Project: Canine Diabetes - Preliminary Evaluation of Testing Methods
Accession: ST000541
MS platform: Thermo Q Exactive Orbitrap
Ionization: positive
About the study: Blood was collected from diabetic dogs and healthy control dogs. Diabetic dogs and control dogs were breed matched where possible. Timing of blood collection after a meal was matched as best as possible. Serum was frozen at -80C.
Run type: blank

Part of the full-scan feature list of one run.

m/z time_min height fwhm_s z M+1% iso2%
166.1434 7.58 2.3e5 9 - - -
123.0399 7.58 1.1e5 184 - - -
90.5482 7.58 8.8e4 11 - - -
90.5065 7.59 1.4e5 2 - - -
83.5168 7.60 1.6e5 3 - - -
77.9985 7.60 1.4e5 18 - - -
90.5066 7.60 1.4e5 2 - - -
107.0306 7.60 8.5e4 50 - - -
213.1095 7.61 1.3e5 5 - - -
167.0696 7.63 7.0e4 1 - - -
114.0733 7.63 1.2e5 91 - - -
195.0990 7.63 1.2e5 9 - - -
88.5090 7.63 7.4e4 51 - - -
102.0061 7.64 1.9e5 2 - - -
82.0221 7.65 4.2e5 45 - - -
90.5066 7.65 1.8e5 2 - - -
358.2059 7.65 1.1e5 2 - - -
83.5168 7.65 1.7e5 3 - - -
193.1430 7.66 1.9e5 5 1 9 -
90.5066 7.66 1.7e5 2 - - -
90.5028 7.67 9.0e4 2 - - -
223.0949 7.68 1.2e5 46 - - -
79.0178 7.69 4.3e5 10 - - -
90.5066 7.69 1.4e5 2 - - -
255.9432 7.69 9.6e4 263 - - -
173.0297 7.70 5.7e5 212 1 7 -
371.2265 7.70 8.7e4 2 - - -
91.5044 7.70 7.7e4 25 - - -
388.2530 7.70 5.1e5 2 1 18 -
83.5168 7.70 1.5e5 2 - - -
393.2083 7.70 1.3e5 2 1 17 -
95.0438 7.71 1.8e5 46 - - -
144.0806 7.73 1.1e5 3 - - -
111.1166 7.74 3.4e5 2 1 8 -
73.5316 7.74 1.2e5 25 - - -
129.1273 7.74 9.0e4 3 - - -
90.5481 7.74 8.8e4 3 - - -
90.5067 7.74 1.4e5 1 - - -
88.0757 7.75 3.3e5 6 - - -
82.0221 7.76 4.6e5 6 - - -
